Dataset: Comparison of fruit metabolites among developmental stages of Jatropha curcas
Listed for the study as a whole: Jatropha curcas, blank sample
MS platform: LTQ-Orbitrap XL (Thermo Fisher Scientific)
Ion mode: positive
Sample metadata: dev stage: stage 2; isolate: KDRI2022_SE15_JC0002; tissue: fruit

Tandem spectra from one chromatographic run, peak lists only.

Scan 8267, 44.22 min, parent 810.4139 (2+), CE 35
666.527 11
679.777 25
680.512 37
722.726 12
736.692 100
737.506 17
788.558 13
801.826 36
802.542 24
1065.515 8
1164.506 18
1165.535 16
1221.444 7
1222.528 8

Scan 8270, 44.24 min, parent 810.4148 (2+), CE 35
665.886 14
666.637 15
680.085 92
681.129 16
722.688 24
736.382 100
737.069 97
788.107 33
802.111 17
1065.449 14
1164.428 33
1165.494 20
1221.479 13
1222.542 10

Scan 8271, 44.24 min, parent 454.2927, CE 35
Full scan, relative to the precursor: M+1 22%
313.326 57
393.176 4
436.083 100

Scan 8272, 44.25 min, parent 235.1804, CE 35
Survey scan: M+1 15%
86.071 100
87.036 6

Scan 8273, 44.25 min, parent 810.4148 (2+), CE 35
666.174 19
679.869 35
680.542 56
723.096 17
736.384 55
737.010 100
788.491 19
802.071 80
1065.473 9
1066.487 9
1164.437 23
1165.520 19
1221.538 10
1222.569 10

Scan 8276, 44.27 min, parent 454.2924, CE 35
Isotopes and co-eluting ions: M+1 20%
313.285 60
314.355 3
393.128 4
436.101 100
437.095 2

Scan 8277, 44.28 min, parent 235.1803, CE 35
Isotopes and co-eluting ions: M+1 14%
86.053 100
87.128 5

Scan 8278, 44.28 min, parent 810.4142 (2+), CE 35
665.867 9
666.493 15
679.886 28
680.533 53
722.727 18
736.379 55
737.022 100
788.191 19
801.820 41
802.510 36
1065.444 9
1164.442 21
1165.551 24
1221.492 9

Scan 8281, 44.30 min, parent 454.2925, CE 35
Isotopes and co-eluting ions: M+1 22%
313.265 60
314.326 4
393.108 5
436.066 100
437.153 4

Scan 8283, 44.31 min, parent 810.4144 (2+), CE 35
666.477 13
680.343 53
722.739 12
736.888 100
788.422 15
793.508 6
801.830 24
802.507 33
1065.502 6
1066.475 6
1164.395 15
1165.495 17
1221.463 5
1222.579 6

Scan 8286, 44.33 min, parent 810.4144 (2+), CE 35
665.862 7
666.583 9
680.115 53
681.078 9
722.656 13
736.586 100
737.609 17
787.832 9
788.633 11
801.759 11
1065.505 8
1164.528 21
1165.553 13
1221.537 9

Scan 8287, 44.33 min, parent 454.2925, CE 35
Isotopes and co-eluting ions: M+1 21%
313.315 54
314.373 3
393.092 4
436.078 100
437.173 4

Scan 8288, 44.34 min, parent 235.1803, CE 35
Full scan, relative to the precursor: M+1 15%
86.027 100
87.073 6

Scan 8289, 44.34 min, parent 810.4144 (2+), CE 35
665.862 10
666.535 13
679.834 29
680.567 56
723.139 14
736.339 54
737.045 100
788.187 21
801.811 45
802.534 35
1065.484 12
1164.434 22
1165.490 21
1222.477 9

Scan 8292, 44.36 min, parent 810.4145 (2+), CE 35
665.802 6
666.572 7
679.786 28
680.533 25
722.717 12
736.094 6
736.794 100
788.112 14
793.116 5
801.799 11
1065.422 8
1164.468 17
1165.449 9
1221.544 8

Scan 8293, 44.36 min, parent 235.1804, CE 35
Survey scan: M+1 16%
86.047 100
87.091 6

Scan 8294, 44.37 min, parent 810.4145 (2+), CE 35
666.088 9
679.815 31
680.555 24
722.587 12
736.569 100
737.556 20
787.950 9
788.612 7
793.251 6
802.052 31
1065.459 9
1164.450 19
1165.574 12
1221.601 9

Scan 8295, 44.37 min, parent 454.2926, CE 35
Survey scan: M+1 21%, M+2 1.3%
313.250 62
393.059 3
436.107 100

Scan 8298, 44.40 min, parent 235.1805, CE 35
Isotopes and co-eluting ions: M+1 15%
86.050 100
87.058 5

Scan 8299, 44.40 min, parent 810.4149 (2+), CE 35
665.825 8
666.665 8
679.886 30
680.546 31
723.215 9
736.575 100
737.527 23
788.111 18
801.821 26
802.544 7
1065.411 8
1164.449 19
1165.573 13
1221.516 8

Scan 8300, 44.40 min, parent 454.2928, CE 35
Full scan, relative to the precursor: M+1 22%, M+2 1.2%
313.298 51
393.144 4
436.111 100

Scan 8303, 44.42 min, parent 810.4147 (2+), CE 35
666.073 13
680.050 53
681.109 14
722.626 13
736.556 100
737.509 22
788.127 14
793.186 6
801.851 18
1065.453 8
1164.469 18
1165.476 12
1221.512 6
1222.498 6

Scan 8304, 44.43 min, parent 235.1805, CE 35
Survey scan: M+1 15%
86.081 100
87.082 6

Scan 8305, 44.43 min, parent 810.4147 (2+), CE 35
666.129 11
680.139 48
681.107 11
722.645 13
736.577 100
737.587 26
787.806 9
788.432 9
801.757 23
802.511 6
1065.429 9
1164.468 20
1165.498 12
1221.457 7

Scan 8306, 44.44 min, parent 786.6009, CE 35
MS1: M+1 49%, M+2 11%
324.219 9
376.106 8
393.057 16
403.407 13
409.495 9
450.363 15
489.383 7
502.515 100
506.215 45
524.297 39
548.532 9
603.676 14
718.326 11
768.557 11

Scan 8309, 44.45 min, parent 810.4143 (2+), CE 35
666.053 18
679.823 51
680.521 52
722.378 12
723.100 13
736.377 100
737.034 88
737.969 12
788.138 26
801.797 25
1065.438 12
1164.534 31
1165.462 18
1221.499 13

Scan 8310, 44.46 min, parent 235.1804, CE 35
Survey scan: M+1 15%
86.077 100
87.172 5

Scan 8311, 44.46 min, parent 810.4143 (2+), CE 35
666.129 14
680.096 48
680.918 8
722.337 7
723.123 8
736.613 100
737.588 19
788.158 18
793.632 7
801.923 32
1065.441 8
1164.539 20
1165.504 11
1221.538 8

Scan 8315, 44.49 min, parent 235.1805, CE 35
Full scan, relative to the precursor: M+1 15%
86.035 100
87.059 5

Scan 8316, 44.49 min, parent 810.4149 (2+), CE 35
665.850 7
666.590 6
680.064 50
681.167 10
723.072 8
736.609 100
737.553 25
788.143 17
801.411 6
802.051 28
1065.455 8
1164.469 22
1165.506 9
1221.490 6

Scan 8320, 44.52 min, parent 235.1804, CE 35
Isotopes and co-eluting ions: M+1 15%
86.054 100
87.133 5

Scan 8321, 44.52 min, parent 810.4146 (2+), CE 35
665.872 8
680.055 47
681.076 12
722.618 12
736.622 100
737.596 19
788.078 16
793.514 6
801.740 21
1065.432 7
1164.407 17
1165.481 12
1221.488 8
1222.544 6

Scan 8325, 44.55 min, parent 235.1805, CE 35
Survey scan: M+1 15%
86.085 100
87.141 6

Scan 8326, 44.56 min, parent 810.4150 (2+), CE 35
666.111 23
679.869 50
680.672 54
722.354 11
723.295 17
736.341 100
737.092 98
738.067 11
788.032 24
801.804 39
1065.529 15
1164.420 33
1165.521 21
1221.499 13

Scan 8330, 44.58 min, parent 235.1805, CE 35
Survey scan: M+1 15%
86.037 100
87.052 7

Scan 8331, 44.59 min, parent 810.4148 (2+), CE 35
666.076 20
680.066 75
680.883 10
723.137 11
736.387 87
737.071 100
788.051 25
801.780 38
802.476 13
1065.532 15
1164.534 28
1165.537 17
1221.591 12
1222.663 8

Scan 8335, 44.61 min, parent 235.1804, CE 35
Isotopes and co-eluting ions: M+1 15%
86.039 100
87.047 6

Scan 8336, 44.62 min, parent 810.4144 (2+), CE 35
666.113 21
679.838 38
680.577 43
722.702 18
736.371 88
737.124 100
788.095 22
801.815 44
802.448 8
1065.480 14
1164.500 27
1165.543 20
1221.537 12
1222.656 8

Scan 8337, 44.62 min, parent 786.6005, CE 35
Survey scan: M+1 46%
259.027 29
281.980 10
303.137 14
332.076 10
502.448 100
506.593 23
524.484 63
564.516 12
603.629 61
610.326 19
624.441 13
645.310 11
750.017 19
759.707 11

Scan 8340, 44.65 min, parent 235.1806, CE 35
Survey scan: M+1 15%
86.023 100
87.069 6

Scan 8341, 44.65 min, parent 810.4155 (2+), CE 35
666.077 10
680.042 45
680.896 7
722.685 12
736.604 100
737.537 22
788.000 16
788.895 5
801.438 6
802.070 23
1065.397 7
1164.476 16
1165.483 11
1221.444 7

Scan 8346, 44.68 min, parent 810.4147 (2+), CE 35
666.050 20
680.083 87
681.100 19
722.571 22
736.397 100
737.061 94
738.022 9
788.131 21
802.044 46
1065.423 13
1164.501 33
1165.574 20
1221.525 10
1222.502 9

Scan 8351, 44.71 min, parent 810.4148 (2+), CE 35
666.104 22
680.071 87
681.079 22
722.671 24
736.379 96
737.075 100
737.959 11
787.857 16
788.582 18
802.039 50
1065.449 11
1164.462 30
1165.516 21
1221.513 11

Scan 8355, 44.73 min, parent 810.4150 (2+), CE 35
666.032 12
679.786 28
680.521 31
722.671 13
736.604 100
737.650 17
788.128 17
793.481 5
802.153 12
1065.414 8
1164.491 18
1165.564 11
1221.503 8
1222.538 5

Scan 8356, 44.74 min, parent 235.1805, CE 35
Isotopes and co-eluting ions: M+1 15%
86.042 100
87.026 6

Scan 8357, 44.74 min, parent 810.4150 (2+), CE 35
665.883 7
666.602 6
679.862 27
680.553 24
722.671 11
736.618 100
737.644 17
788.079 16
801.843 28
1065.427 6
1164.465 17
1165.501 11
1221.506 7
1222.501 5

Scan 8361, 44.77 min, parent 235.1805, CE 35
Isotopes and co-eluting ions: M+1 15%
86.039 100
87.118 5

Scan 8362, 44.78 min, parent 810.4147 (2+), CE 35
666.501 7
679.811 26
680.541 27
722.523 9
736.622 100
737.606 16
787.777 9
788.632 9
801.773 20
802.509 7
1065.421 7
1164.433 15
1165.461 12
1221.416 7

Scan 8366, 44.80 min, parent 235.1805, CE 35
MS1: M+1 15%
86.062 100
87.058 6

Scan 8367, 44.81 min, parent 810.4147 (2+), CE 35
665.809 8
666.573 8
679.842 30
680.569 27
722.689 13
736.609 100
737.591 19
788.119 17
793.605 5
801.985 24
1065.359 7
1164.450 17
1165.518 12
1221.453 7

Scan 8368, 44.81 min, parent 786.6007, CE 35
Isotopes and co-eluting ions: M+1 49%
403.894 28
461.159 20
465.342 27
502.455 99
506.349 27
524.175 100
547.817 21
590.549 13
646.360 12
675.328 12
685.080 16
739.535 22
740.360 11
768.266 35

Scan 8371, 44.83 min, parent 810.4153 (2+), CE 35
665.928 10
666.593 7
679.807 25
680.621 33
722.728 10
736.582 100
737.648 17
788.187 15
793.569 5
801.926 16
1065.357 6
1164.496 21
1165.493 10
1221.451 7

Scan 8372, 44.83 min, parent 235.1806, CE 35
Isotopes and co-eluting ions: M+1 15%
86.014 100
87.057 7

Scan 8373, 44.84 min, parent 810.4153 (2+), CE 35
665.809 6
666.612 9
679.876 28
680.548 29
722.666 12
736.634 100
737.620 16
788.099 16
801.803 22
802.559 5
1065.466 6
1164.455 18
1165.568 13
1221.637 7

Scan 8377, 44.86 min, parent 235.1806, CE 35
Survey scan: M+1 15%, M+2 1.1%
86.036 100
87.129 6

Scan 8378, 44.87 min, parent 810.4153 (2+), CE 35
665.870 11
666.691 14
680.059 77
681.036 19
723.090 16
736.409 95
737.136 100
787.929 15
788.555 17
801.796 34
1065.389 15
1164.480 32
1165.502 20
1221.497 12

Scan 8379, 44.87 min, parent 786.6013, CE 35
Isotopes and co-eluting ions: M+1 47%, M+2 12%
337.346 19
338.037 15
479.036 20
500.548 16
502.507 64
506.384 32
524.349 100
564.559 22
589.351 15
599.435 15
672.387 19
739.387 16
768.874 13
770.656 29

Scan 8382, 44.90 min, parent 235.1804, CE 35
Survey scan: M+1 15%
86.042 100
87.067 6

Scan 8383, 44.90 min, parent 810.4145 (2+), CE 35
665.887 8
666.632 8
679.907 32
680.579 28
722.423 8
723.059 9
736.625 100
737.657 22
788.099 16
801.754 28
1065.481 8
1164.488 18
1165.444 10
1221.547 8

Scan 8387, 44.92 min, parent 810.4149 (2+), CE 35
665.797 12
666.531 13
680.081 75
681.014 17
722.576 22
736.349 100
736.953 60
737.575 32
788.069 22
801.964 21
1065.399 15
1164.499 30
1165.528 17
1221.558 13

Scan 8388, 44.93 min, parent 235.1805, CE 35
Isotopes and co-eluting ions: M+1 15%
86.079 100
87.064 6

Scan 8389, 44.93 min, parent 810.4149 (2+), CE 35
665.807 7
666.442 6
679.850 28
680.674 32
722.666 13
736.587 100
737.587 21
788.091 15
801.930 29
1065.441 8
1164.445 18
1165.508 12
1166.542 5
1221.489 7

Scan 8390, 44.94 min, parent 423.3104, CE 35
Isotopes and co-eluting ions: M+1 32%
179.110 9
263.228 4
289.272 2
303.287 12
331.302 100
333.300 3
349.278 14
367.248 5
405.339 10

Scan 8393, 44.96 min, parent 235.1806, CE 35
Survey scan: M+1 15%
86.043 100
87.042 5

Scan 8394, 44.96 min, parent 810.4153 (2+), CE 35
666.093 18
680.098 78
681.081 16
722.608 19
736.399 94
737.154 100
787.887 15
788.637 18
793.702 13
802.027 40
1065.403 11
1164.479 30
1165.491 18
1221.500 11

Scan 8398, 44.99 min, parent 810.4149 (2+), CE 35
666.099 16
680.093 55
681.124 7
722.669 16
736.609 100
737.506 23
788.315 16
793.215 7
801.820 16
1065.446 9
1164.467 20
1165.481 11
1221.468 8
1222.547 5

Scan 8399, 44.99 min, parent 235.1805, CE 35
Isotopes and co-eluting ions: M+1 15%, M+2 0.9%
86.072 100
87.037 6

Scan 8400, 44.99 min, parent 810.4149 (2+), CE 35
665.805 9
666.544 9
679.812 27
680.526 31
722.607 14
736.573 100
737.560 23
787.896 11
788.523 9
801.914 32
1065.411 8
1164.438 19
1165.513 12
1221.466 9

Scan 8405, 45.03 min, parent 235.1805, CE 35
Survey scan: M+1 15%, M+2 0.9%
86.050 100
87.186 5

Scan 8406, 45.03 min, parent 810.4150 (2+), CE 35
666.212 16
679.877 24
680.615 46
722.795 13
736.765 100
737.520 24
788.292 10
793.688 6
802.243 46
1066.446 6
1164.507 13
1165.485 20
1221.730 7
1222.583 8

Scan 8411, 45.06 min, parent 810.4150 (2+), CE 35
666.174 19
680.141 71
681.032 12
722.697 18
736.310 53
737.032 100
788.239 19
801.850 43
802.511 30
1065.508 10
1164.502 24
1165.522 21
1221.543 9
1222.562 9

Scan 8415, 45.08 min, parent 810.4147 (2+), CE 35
666.142 11
680.053 56
680.905 9
722.648 14
736.573 100
737.636 19
788.098 15
793.243 7
801.826 15
1065.461 9
1164.425 21
1165.459 15
1221.489 8
1222.509 7

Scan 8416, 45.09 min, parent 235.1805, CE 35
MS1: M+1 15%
86.041 100
87.055 6

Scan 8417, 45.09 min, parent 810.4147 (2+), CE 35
666.100 15
680.136 58
681.056 10
722.707 15
736.626 100
737.469 23
788.543 14
801.873 40
802.512 29
1065.473 9
1164.478 19
1165.499 16
1221.514 8
1222.513 8

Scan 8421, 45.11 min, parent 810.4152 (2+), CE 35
666.082 23
680.063 92
681.068 14
722.411 11
723.234 14
736.311 80
737.028 100
787.815 13
788.514 18
801.802 21
1065.480 14
1164.474 31
1165.513 20
1221.496 15

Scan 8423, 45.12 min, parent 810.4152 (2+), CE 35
666.326 22
679.757 16
680.487 60
722.826 13
736.425 47
737.113 100
788.614 16
801.787 27
802.528 44
1066.455 9
1164.433 18
1165.464 23
1166.520 9
1222.500 11

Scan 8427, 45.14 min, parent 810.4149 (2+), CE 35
665.858 7
666.607 9
679.795 28
680.533 29
722.642 14
736.531 100
737.580 22
788.100 17
793.139 7
801.755 13
1065.431 7
1164.418 19
1165.515 13
1221.469 9

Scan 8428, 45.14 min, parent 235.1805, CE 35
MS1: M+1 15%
86.067 100
87.043 6

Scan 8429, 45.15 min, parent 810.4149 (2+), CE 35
666.262 15
679.820 9
680.487 60
722.835 9
736.824 100
737.527 26
788.571 16
801.881 12
802.495 45
1066.404 6
1164.491 12
1165.578 22
1166.561 7
1222.577 10

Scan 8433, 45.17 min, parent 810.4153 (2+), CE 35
665.859 10
666.515 15
679.881 50
680.508 40
722.571 21
736.298 100
736.900 72
737.530 25
788.050 19
802.132 19
1065.345 12
1164.501 28
1165.469 20
1221.619 12

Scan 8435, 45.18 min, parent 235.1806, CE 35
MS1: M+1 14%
86.062 100
87.103 51
151.156 2
166.092 13

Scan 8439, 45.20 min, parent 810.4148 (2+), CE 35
665.785 6
666.395 9
679.781 27
680.525 31
722.599 14
736.575 100
737.526 21
788.122 17
793.538 7
801.825 12
1065.479 7
1164.483 19
1165.457 13
1221.561 9

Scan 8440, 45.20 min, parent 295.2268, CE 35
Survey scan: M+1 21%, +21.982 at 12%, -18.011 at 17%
179.166 6
277.066 100

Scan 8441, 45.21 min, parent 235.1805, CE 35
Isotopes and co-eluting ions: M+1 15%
86.047 100
87.060 54
166.059 10

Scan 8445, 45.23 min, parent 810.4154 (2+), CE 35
666.138 14
679.782 27
680.514 28
722.626 12
728.075 5
736.590 100
737.539 22
788.089 16
801.876 14
1065.399 8
1164.526 19
1165.536 12
1221.592 7
1222.532 7

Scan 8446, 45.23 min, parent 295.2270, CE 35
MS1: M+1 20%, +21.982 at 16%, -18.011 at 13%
179.163 6
277.116 100

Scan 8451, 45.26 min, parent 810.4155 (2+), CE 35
666.097 23
680.037 89
681.056 17
722.677 25
736.370 99
737.130 100
787.867 12
788.496 17
793.631 10
801.782 22
1065.377 13
1164.505 28
1165.549 19
1221.479 14

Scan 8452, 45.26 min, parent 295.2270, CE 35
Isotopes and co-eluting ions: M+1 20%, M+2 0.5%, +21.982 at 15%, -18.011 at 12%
179.197 6
277.143 100
278.236 3

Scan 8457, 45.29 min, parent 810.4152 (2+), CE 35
666.164 21
679.832 43
680.500 52
722.350 11
723.096 14
736.335 100
737.078 89
788.124 30
793.232 8
801.991 18
1065.484 13
1164.420 33
1165.483 18
1221.514 13

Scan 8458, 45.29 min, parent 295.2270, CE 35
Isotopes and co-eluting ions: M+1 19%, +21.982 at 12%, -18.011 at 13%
179.156 6
277.102 100

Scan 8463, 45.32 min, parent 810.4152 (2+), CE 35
665.864 7
666.564 7
679.789 26
680.591 33
722.687 13
736.595 100
737.578 16
788.301 18
793.181 6
801.802 12
1065.471 8
1164.461 18
1165.483 12
1221.483 7
